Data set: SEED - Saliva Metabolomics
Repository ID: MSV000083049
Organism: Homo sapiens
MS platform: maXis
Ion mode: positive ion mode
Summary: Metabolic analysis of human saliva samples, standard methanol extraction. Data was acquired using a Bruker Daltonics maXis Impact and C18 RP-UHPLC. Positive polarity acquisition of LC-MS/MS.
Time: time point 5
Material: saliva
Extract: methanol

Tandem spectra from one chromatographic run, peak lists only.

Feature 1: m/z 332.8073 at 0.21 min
214.8487 20, 212.8505 100, 196.8757 12, 114.8926 3, 112.8953 5

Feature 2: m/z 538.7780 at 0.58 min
538.7755 5, 510.2642 5, 462.7427 6, 462.2412 13, 461.7403 25, 454.2055 8, 437.2160 4, 437.1788 6, 413.7130 5, 413.2152 8, 409.1855 5, 372.2240 7, 357.1863 6, 341.1659 4, 340.1616 15, 323.1709 6, 283.1402 13, 252.1346 15, 245.1320 5, 244.1292 47, 243.1471 6, 227.1036 7, 226.1193 36, 209.0939 5, 198.1234 7, 195.1131 7, 156.0842 9, 155.0814 100, 147.0766 13, 130.0497 4, 129.1021 20, 128.0897 7, 127.0867 86, 126.0551 11, 115.0866 5, 70.0649 18

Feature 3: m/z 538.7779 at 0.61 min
538.7769 5, 510.2658 5, 462.7432 4, 462.2420 13, 461.7406 26, 454.2067 7, 451.1940 5, 437.2112 5, 437.1783 5, 413.7171 4, 413.2141 8, 409.1819 6, 372.2235 6, 357.1887 6, 340.1621 15, 323.1706 8, 283.1412 15, 252.1342 14, 245.1328 5, 244.1294 43, 243.1454 4, 227.1070 5, 226.1192 35, 209.0926 4, 198.1241 8, 195.1135 6, 167.0819 4, 156.0844 10, 155.0815 100, 147.0763 10, 129.1022 20, 128.0902 9, 127.0865 94, 126.0547 6, 115.0865 4, 70.0650 16

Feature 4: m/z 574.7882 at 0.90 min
574.7903 17, 546.2795 6, 543.2878 12, 527.2393 4, 526.2230 10, 509.2395 4, 509.1993 5, 498.7476 6, 498.2494 13, 497.7489 28, 481.2042 6, 449.2266 9, 412.1799 9, 394.1742 5, 372.2200 8, 355.1588 8, 323.1696 10, 283.1400 11, 252.1333 12, 244.1291 53, 227.1232 5, 227.1014 6, 226.1182 35, 209.0929 5, 198.1237 5, 195.1134 5, 156.0835 11, 155.0815 100, 147.0774 7, 130.0496 5, 129.1025 16, 128.0905 11, 127.0866 87, 126.0545 8, 115.0873 6, 70.0638 19

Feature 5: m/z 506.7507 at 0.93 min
506.7490 100, 499.2412 4, 498.7347 5, 498.2379 9, 484.7407 5, 484.2397 14, 478.2428 2, 476.2243 5, 471.2300 2, 443.7226 3, 443.2229 17, 442.7200 23, 433.7170 4, 431.2058 3, 421.2001 3, 413.6891 2, 406.1797 2, 394.1987 4, 385.6911 3, 385.1887 10, 371.6958 4, 371.1945 6, 252.1397 2, 244.1310 10, 156.0828 4, 155.0812 31, 147.0772 7, 138.0539 3, 128.0887 3, 127.0864 32, 70.0650 10

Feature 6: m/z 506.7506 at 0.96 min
506.7501 100, 499.2379 2, 498.7364 3, 498.2352 10, 484.7401 5, 484.2407 8, 477.2231 3, 476.2197 4, 443.7249 3, 443.2239 15, 442.7207 34, 433.7169 2, 433.2196 2, 421.7033 2, 421.1971 3, 394.6973 2, 394.1934 3, 385.6922 2, 385.1906 9, 372.6724 2, 252.1345 2, 244.1304 6, 227.1015 2, 156.0857 2, 155.0813 27, 147.0770 6, 145.0607 3, 128.0903 5, 127.0866 33, 70.0652 7

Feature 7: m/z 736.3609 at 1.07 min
736.3596 100, 728.8496 5, 728.3475 9, 727.8493 13, 727.3526 3, 664.3263 4, 663.8274 11, 663.3254 14, 649.3281 3, 608.3103 7, 607.8121 10, 599.7953 6, 599.2946 9, 593.3171 2, 586.3001 3, 585.8027 7, 585.3013 10, 526.2361 5, 496.2631 6, 439.2411 5, 412.1944 6, 380.1683 3, 275.1353 6, 266.1246 4, 258.1092 9, 257.1250 12, 252.1072 3, 241.0818 5, 240.0976 3, 226.1189 3, 214.1304 10, 197.1037 12, 195.0859 3, 155.0898 3, 110.0711 18, 101.0709 3

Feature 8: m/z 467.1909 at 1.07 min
467.1894 62, 459.1770 37, 458.6775 69, 445.6836 12, 445.1841 37, 444.6790 54, 443.6721 13, 436.1659 16, 435.6758 15, 430.1750 16, 429.6718 28, 421.1520 21, 420.6754 11, 417.0952 13, 404.1656 14, 403.6639 41, 403.1615 56, 394.6545 30, 394.1563 26, 388.1563 24, 385.6544 14, 380.1615 27, 379.1488 27, 364.1280 14, 332.1361 48, 323.1244 23, 302.1096 13, 288.1172 100, 247.0947 11, 244.1285 18, 224.0887 13, 181.0715 49, 155.0815 27, 138.0660 12, 127.0863 58, 70.0656 31

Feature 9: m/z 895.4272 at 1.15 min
895.4261 100, 879.4194 1, 878.4006 2, 877.4087 2, 838.4063 2, 749.3639 1, 742.3553 2, 741.3535 6, 654.3074 1, 653.3067 6, 652.3046 22, 636.2781 2, 635.2822 6, 634.2944 4, 624.3102 2, 618.2581 1, 566.2749 4, 565.2720 10, 548.2471 4, 541.2722 3, 531.2183 1, 516.2407 2, 508.2500 2, 498.2300 3, 454.2451 3, 438.2191 1, 437.2130 3, 411.1918 1, 380.1924 6, 331.1630 4, 323.1736 3, 269.1636 3, 252.1353 3, 244.1294 12, 155.0814 6, 127.0866 3

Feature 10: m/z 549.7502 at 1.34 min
549.7492 5, 548.2155 6, 547.2217 11, 530.1889 5, 521.2453 4, 477.2457 6, 473.2123 12, 472.7125 17, 458.2106 5, 457.2073 4, 448.1934 4, 433.1758 5, 424.1860 7, 414.1627 5, 349.1868 5, 340.1609 6, 323.1741 6, 266.1106 6, 252.1353 12, 245.1347 8, 244.1298 76, 227.1032 6, 226.1183 8, 224.1374 6, 212.1415 4, 195.1133 4, 181.0974 5, 155.0813 100, 147.0764 26, 128.0897 9, 127.0865 89, 126.0543 4, 70.0651 17

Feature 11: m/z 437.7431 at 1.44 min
381.2328 13, 380.2290 47, 372.2238 4, 312.1795 6, 284.1788 9, 283.1767 56, 269.1612 3, 252.1349 11, 245.1314 8, 244.1297 64, 227.1031 7, 196.1121 4, 195.1134 14, 187.1272 3, 186.1243 31, 167.1180 9, 156.0848 8, 155.0817 83, 147.0766 20, 130.1055 4, 130.0488 4, 129.1019 41, 128.0894 8, 127.0864 100, 126.0545 19, 98.0600 14, 70.0649 29

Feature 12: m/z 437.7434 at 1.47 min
381.2323 12, 380.2300 45, 372.2241 4, 312.1794 5, 284.1807 9, 283.1770 51, 252.1346 11, 245.1321 10, 244.1297 67, 227.1031 6, 195.1138 12, 187.1270 3, 186.1243 35, 172.1084 3, 167.1181 9, 156.0847 7, 155.0816 77, 147.0766 17, 130.1053 4, 130.0496 4, 129.1022 40, 128.0897 8, 127.0866 100, 126.0552 20, 98.0600 13, 70.0649 29

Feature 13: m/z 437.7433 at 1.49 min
381.2329 11, 380.2297 47, 372.2246 5, 312.1798 6, 284.1806 9, 283.1772 54, 252.1352 11, 245.1332 9, 244.1299 68, 227.1029 6, 195.1135 13, 187.1267 4, 186.1245 34, 172.1081 4, 167.1179 10, 156.0846 6, 155.0816 75, 147.0767 19, 130.1058 4, 130.0499 3, 129.1023 46, 128.0894 9, 127.0866 100, 126.0550 20, 98.0599 12, 84.0803 3, 70.0649 31

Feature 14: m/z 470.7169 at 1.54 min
470.7137 100, 457.2192 6, 456.7134 7, 448.7083 8, 448.2022 8, 437.2055 5, 434.2112 7, 416.1851 10, 388.1909 5, 288.1584 8, 244.1254 6, 155.0777 5, 151.0833 6, 127.0863 5, 70.0649 5

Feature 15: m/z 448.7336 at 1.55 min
448.7317 5, 421.2243 3, 420.2210 13, 402.2077 8, 389.1819 8, 388.1956 21, 380.2276 4, 371.6974 4, 349.1854 4, 343.1753 5, 323.1692 5, 305.1572 5, 292.1284 5, 291.1447 8, 252.1328 3, 244.1295 13, 227.1077 3, 167.1185 4, 156.0854 4, 155.0812 53, 147.0767 11, 130.0485 4, 128.0896 5, 127.0863 100, 126.0539 4, 70.0648 27

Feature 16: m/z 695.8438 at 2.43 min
695.8422 12, 574.2823 4, 553.2826 7, 496.2623 6, 331.1614 17, 283.1433 3, 271.1521 10, 245.1324 13, 244.1293 100, 227.1043 6, 226.1194 5, 185.0914 5, 157.0978 4, 155.0813 5, 147.0764 19, 130.0497 4, 129.1016 4, 127.0866 4, 70.0653 4

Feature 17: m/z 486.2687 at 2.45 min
478.2844 5, 477.2820 17, 409.7320 5, 409.2318 7, 381.2325 14, 380.2296 59, 372.2246 4, 361.2058 5, 360.7058 8, 349.1872 7, 312.6799 4, 312.1796 9, 284.1800 8, 283.1771 45, 252.1346 18, 245.1322 6, 244.1296 49, 227.1032 3, 224.1393 4, 196.1143 3, 195.1130 20, 186.1239 21, 167.1179 12, 156.0845 9, 155.0815 100, 147.0764 9, 129.1022 25, 128.0894 7, 127.0865 86, 126.0549 27, 98.0600 14, 70.0648 21

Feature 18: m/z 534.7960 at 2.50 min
527.3019 4, 526.2996 14, 478.2858 5, 477.2827 19, 458.2606 9, 457.7591 14, 409.7340 6, 409.2328 12, 381.2332 11, 380.2303 46, 372.2257 3, 361.2086 6, 360.7064 12, 349.1881 13, 312.6815 3, 312.1801 10, 284.1803 4, 283.1775 28, 253.1379 4, 252.1349 25, 245.1332 5, 244.1301 35, 224.1402 4, 195.1135 24, 186.1243 9, 167.1183 12, 156.0847 9, 155.0818 100, 147.0766 7, 129.1023 13, 128.0894 5, 127.0867 67, 126.0550 24, 98.0600 10, 70.0650 13

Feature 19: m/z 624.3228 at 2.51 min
622.0293 100, 558.0162 3, 540.0062 9, 477.9913 4, 398.2053 4, 380.2288 7, 301.1510 3, 283.1768 7, 252.1363 4, 244.1305 4, 226.1192 3, 195.1122 4, 185.0929 6, 157.0975 13, 155.0819 19, 129.1022 9, 127.0868 18, 126.0554 5, 70.0648 6

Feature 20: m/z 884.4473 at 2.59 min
884.4478 77, 876.4350 5, 875.9354 5, 793.4069 3, 792.9039 6, 792.4034 6, 763.8905 3, 763.3865 8, 762.8864 9, 749.3962 4, 692.3771 4, 468.2679 3, 467.2647 10, 380.2325 10, 372.1894 3, 354.1802 5, 283.1783 7, 282.1486 3, 264.1365 3, 245.1344 13, 244.1310 100, 227.1044 4, 185.0934 17, 157.0982 25, 155.0815 3, 147.0775 14, 70.0657 3

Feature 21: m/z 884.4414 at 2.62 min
884.4412 81, 876.9301 3, 876.4222 5, 875.9291 6, 841.4226 3, 840.9224 4, 792.9018 4, 792.3981 7, 763.8820 4, 763.3784 7, 762.8795 7, 749.3896 7, 692.3734 4, 467.2613 11, 380.2278 10, 372.1878 3, 357.1511 3, 354.1777 5, 283.1781 6, 282.1459 4, 264.1356 4, 245.1326 12, 244.1292 100, 227.1020 3, 226.1171 4, 204.0848 4, 185.0923 19, 157.0969 22, 155.0829 6, 147.0761 16, 138.0540 3, 127.0871 5, 126.0548 3

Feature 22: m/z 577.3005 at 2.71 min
577.2967 4, 551.2852 6, 501.2671 5, 500.7657 17, 500.2658 27, 496.2546 4, 483.2633 6, 479.2309 5, 454.2326 5, 452.2412 8, 451.7386 14, 403.7153 12, 403.2132 22, 355.1891 5, 354.6879 11, 349.1832 11, 253.1344 4, 252.1314 24, 244.1265 4, 226.1163 8, 224.1365 5, 213.1209 10, 198.1216 4, 195.1104 13, 167.1152 7, 156.0826 10, 155.0793 100, 129.1013 3, 128.0877 5, 127.0846 70, 126.0532 15, 115.0849 3, 98.0592 7, 70.0637 14

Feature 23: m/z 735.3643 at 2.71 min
735.3595 26, 727.3701 8, 720.3909 11, 717.3647 10, 662.6747 8, 662.3471 7, 623.3419 9, 605.2686 10, 577.2789 8, 477.2721 10, 466.2679 15, 381.2264 8, 380.2238 25, 380.1861 10, 349.1845 8, 283.1716 17, 283.1373 20, 266.1107 9, 252.1299 23, 244.1258 23, 235.1082 8, 226.1164 29, 213.1206 14, 198.1225 9, 195.1108 24, 167.1154 11, 156.0821 10, 155.0793 100, 129.0997 18, 127.0845 91, 126.0534 31, 115.0853 9, 110.0702 15, 101.0692 8, 98.0584 9, 70.0639 36

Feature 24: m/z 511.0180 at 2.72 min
479.2285 8, 477.7556 10, 477.2615 16, 468.7457 8, 451.2270 7, 446.2350 9, 428.7317 10, 380.2251 29, 366.2104 16, 349.1841 25, 283.1725 23, 283.1374 17, 266.1099 9, 252.1309 24, 244.1254 44, 227.1186 8, 226.1158 34, 213.1199 24, 198.1233 12, 196.1142 9, 195.1103 32, 186.1224 14, 169.0953 8, 167.1153 20, 155.0791 100, 147.0744 11, 141.1001 13, 129.1000 36, 128.0880 11, 127.0847 90, 126.0532 42, 115.0849 13, 110.0687 7, 98.0577 19, 84.0800 7, 70.0638 71

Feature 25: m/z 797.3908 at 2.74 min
797.3907 20, 741.0382 19, 740.7036 37, 740.3692 60, 740.0356 50, 679.3375 23, 623.3362 35, 622.6484 19, 622.3141 29, 582.2886 11, 526.2341 15, 525.2319 51, 508.2055 33, 437.1686 22, 381.2253 22, 380.2221 83, 380.1487 14, 355.1752 12, 354.1717 54, 326.1759 15, 323.1678 17, 283.1714 29, 283.1353 60, 252.1307 20, 245.1279 17, 244.1251 100, 226.1150 90, 198.1201 23, 195.1092 20, 155.0786 56, 147.0736 13, 129.1002 24, 127.0842 38, 126.0527 18, 115.0843 20, 70.0637 24

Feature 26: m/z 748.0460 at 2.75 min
696.6867 6, 696.3547 6, 662.3446 7, 639.3100 6, 574.3234 5, 508.2758 5, 477.2666 12, 428.7283 5, 420.2176 8, 381.2229 6, 380.2226 23, 366.2062 5, 349.1807 13, 341.1754 18, 323.1655 5, 283.1716 14, 283.1352 21, 266.1090 11, 252.1293 26, 244.1254 23, 226.1151 27, 198.1199 8, 195.1093 22, 186.1228 5, 167.1137 14, 156.0823 7, 155.0788 100, 129.1001 18, 128.0863 7, 127.0843 78, 126.0527 25, 115.0837 8, 110.0697 6, 101.0690 6, 98.0576 12, 70.0634 27

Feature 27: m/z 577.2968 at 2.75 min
577.2924 6, 551.2847 6, 500.7623 10, 500.2634 17, 452.2368 6, 451.7377 10, 403.7122 8, 403.2117 18, 380.2196 11, 354.6864 7, 349.1787 11, 283.1712 11, 283.1362 13, 266.1106 9, 252.1306 30, 244.1251 21, 226.1163 19, 213.1188 9, 209.0885 6, 203.0989 40, 198.1203 6, 195.1090 19, 167.1137 13, 156.0825 10, 155.0786 100, 147.0740 7, 129.0994 12, 128.0875 7, 127.0840 71, 126.0517 18, 115.0853 7, 110.0702 5, 101.0687 6, 98.0584 10, 84.0421 7, 70.0638 29

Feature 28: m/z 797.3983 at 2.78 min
750.3477 23, 740.7128 17, 740.3767 33, 740.0407 24, 623.3431 28, 622.6517 16, 622.3192 13, 574.3253 18, 525.2350 23, 508.2135 16, 477.2735 20, 437.1736 15, 381.2246 15, 380.2256 76, 380.1549 14, 354.1731 23, 323.1689 15, 283.1735 32, 283.1380 67, 266.1130 26, 252.1330 27, 244.1276 70, 226.1172 100, 198.1211 28, 195.1111 26, 186.1220 13, 167.1162 16, 157.0954 14, 155.0800 89, 129.1014 37, 127.0853 54, 126.0536 42, 115.0851 24, 101.0697 13, 98.0584 15, 70.0646 39

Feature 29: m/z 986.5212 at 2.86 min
986.5244 68, 984.5159 19, 984.1851 15, 984.0099 24, 885.4756 18, 833.4059 15, 763.3953 16, 762.8903 20, 574.3425 20, 558.2738 28, 477.2849 32, 477.2551 26, 381.2418 21, 380.2354 79, 349.1939 16, 337.1579 16, 323.1772 14, 311.1385 15, 283.1803 27, 283.1449 65, 266.1165 19, 252.1385 44, 244.1335 100, 226.1226 76, 198.1256 23, 195.1156 32, 185.0952 23, 167.1199 22, 157.0996 32, 155.0840 80, 129.1041 30, 127.0881 59, 126.0566 25, 115.0883 20, 101.0724 17, 70.0666 21

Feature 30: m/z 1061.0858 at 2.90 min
1061.0876 100, 1023.0709 7, 1022.8177 15, 1022.5665 16, 1022.3166 14, 1022.0696 11, 973.8914 7, 973.5543 16, 973.2129 15, 972.8842 9, 940.0256 6, 885.4997 6, 885.1677 6, 452.2861 10, 451.2814 32, 380.2396 7, 354.1902 19, 349.1998 13, 341.1944 9, 337.1653 6, 323.1860 6, 297.1672 15, 283.1513 12, 252.1437 31, 244.1381 13, 226.1272 37, 198.1304 10, 195.1195 8, 157.1018 8, 156.0908 7, 155.0873 75, 129.1070 6, 127.0908 44, 126.0599 9, 115.0902 8, 70.0669 10

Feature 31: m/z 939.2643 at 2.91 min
939.2684 37, 900.5011 18, 900.2471 23, 899.9959 27, 899.7476 13, 885.8346 15, 885.4989 22, 885.1675 30, 884.8341 19, 786.7812 26, 786.4465 37, 786.1130 22, 774.2302 13, 773.8284 13, 727.4070 19, 727.0745 16, 508.3023 14, 380.2078 15, 354.1903 27, 297.1663 18, 283.1510 28, 266.1242 22, 252.1443 40, 226.1268 67, 198.1318 14, 195.1204 26, 167.1235 15, 157.1029 15, 155.0871 100, 129.1069 13, 127.0911 63, 126.0595 19, 115.0907 14, 101.0742 18, 84.0473 14, 70.0674 29

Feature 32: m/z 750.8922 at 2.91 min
727.4025 15, 493.2949 18, 466.2950 17, 451.2446 19, 380.2066 25, 363.1813 17, 354.1893 33, 335.1836 15, 323.1848 24, 297.1653 18, 283.1514 48, 266.1235 31, 257.1324 16, 252.1448 23, 244.1368 16, 243.1185 19, 240.1069 24, 226.1273 100, 213.1323 16, 198.1310 28, 195.1210 23, 186.0939 25, 169.1036 18, 167.1243 19, 157.1034 16, 155.0867 74, 129.1080 17, 129.0704 18, 127.0910 53, 126.0584 31, 115.0903 28, 110.0758 15, 101.0738 31, 98.0627 15, 84.0471 24, 70.0676 52

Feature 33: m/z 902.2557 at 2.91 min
902.2562 14, 860.8356 12, 860.4971 26, 860.1618 29, 859.8287 16, 786.4441 14, 761.7755 21, 761.4424 31, 761.1093 25, 687.3257 13, 451.2816 31, 380.2422 25, 380.2097 14, 354.1914 46, 337.1614 18, 323.1827 16, 297.1680 27, 283.1891 12, 283.1508 30, 266.1229 16, 252.1443 34, 244.1383 17, 243.1552 18, 227.1286 15, 226.1277 100, 198.1311 26, 195.1196 17, 185.0988 21, 157.1030 37, 155.0872 77, 129.1076 19, 127.0911 55, 126.0597 19, 115.0905 23, 101.0749 16, 70.0675 27

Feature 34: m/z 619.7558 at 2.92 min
560.9946 12, 540.0253 24, 478.0083 12, 451.2460 12, 380.2389 13, 380.2085 18, 354.1916 22, 341.1964 21, 340.2110 13, 339.1794 13, 337.1649 18, 323.1844 19, 297.1668 15, 294.1566 16, 283.1884 14, 283.1519 32, 244.1394 16, 243.1551 17, 227.1293 13, 226.1274 100, 226.0910 23, 198.1319 25, 195.1206 17, 185.0998 15, 181.0692 12, 169.1031 31, 157.1036 36, 155.0877 23, 141.1076 33, 127.0914 17, 126.0597 13, 115.0909 38, 101.0745 18, 86.0994 20, 84.0471 28, 70.0675 56

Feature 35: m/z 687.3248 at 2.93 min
687.3267 9, 555.2637 7, 440.2365 7, 412.1706 7, 411.1678 27, 394.1408 6, 393.1552 6, 392.1969 6, 380.2381 6, 380.2111 5, 354.1910 6, 283.1518 8, 280.1121 6, 279.1086 33, 278.1687 11, 277.1656 59, 251.1123 18, 250.1728 14, 249.1695 83, 248.0978 27, 233.1017 5, 231.0713 8, 226.1270 25, 213.1318 5, 198.1319 6, 195.1203 7, 157.1028 11, 155.0872 10, 137.0842 10, 136.0811 100, 133.0658 25, 129.1069 8, 127.0919 9, 115.0910 10, 86.0999 7, 70.0675 12

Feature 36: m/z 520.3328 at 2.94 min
311.1924 16, 310.1884 97, 214.1356 12, 213.1317 100, 211.1523 17, 195.1205 18, 184.1606 4, 183.1560 21, 167.1239 4, 126.0594 14, 98.0641 4, 70.0677 10

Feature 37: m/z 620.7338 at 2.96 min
561.3129 14, 558.0227 26, 540.0117 78, 477.9927 28, 475.9995 19, 455.9941 15, 380.1997 24, 354.1830 31, 341.1881 22, 337.1552 16, 328.1181 15, 323.1767 19, 297.1585 17, 283.1797 14, 283.1432 34, 266.1544 16, 266.1160 18, 244.1326 23, 243.1500 17, 227.1242 18, 226.1213 100, 198.1262 27, 195.1149 20, 185.0939 17, 169.0992 36, 167.1197 14, 157.0985 31, 155.0834 33, 148.0623 17, 141.1036 43, 127.0883 23, 115.0881 47, 101.0724 24, 86.0976 30, 84.0455 32, 70.0657 56

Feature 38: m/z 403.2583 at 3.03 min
203.1404 11, 201.1250 18, 199.1827 4, 174.1332 10, 173.1299 100, 136.0770 4, 128.1084 4, 86.0969 46

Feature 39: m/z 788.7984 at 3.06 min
788.7982 31, 740.8132 14, 740.3107 23, 739.8087 34, 731.2999 11, 730.8063 10, 671.2305 19, 662.3224 19, 661.3198 54, 653.2214 8, 560.2015 7, 549.2378 24, 548.2349 100, 543.1714 21, 525.1614 11, 515.1777 7, 497.1667 7, 442.1609 8, 434.2101 9, 433.2077 41, 414.1275 10, 345.1069 17, 327.1333 7, 314.1012 10, 304.1644 38, 286.1063 8, 230.0797 22, 226.1208 10, 213.1254 13, 199.0730 12, 185.0569 7, 175.1203 30, 173.0570 26, 155.0824 16, 145.0615 8, 127.0878 11

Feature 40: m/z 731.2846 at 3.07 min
731.2831 20, 703.2709 19, 683.3029 14, 682.7935 27, 682.2973 45, 673.7858 10, 662.3228 15, 661.3227 63, 557.2025 9, 556.2053 24, 549.2358 26, 548.2367 100, 539.1811 13, 538.1962 13, 445.1720 15, 442.1632 14, 433.2062 41, 429.1524 10, 428.1444 31, 400.1507 20, 382.1377 17, 314.1011 18, 304.1631 29, 299.1020 19, 286.1077 9, 283.1429 9, 266.1136 12, 244.1322 13, 240.1004 10, 230.0784 13, 226.1197 17, 202.0808 10, 199.0742 20, 175.1203 39, 155.0846 9, 127.0890 10
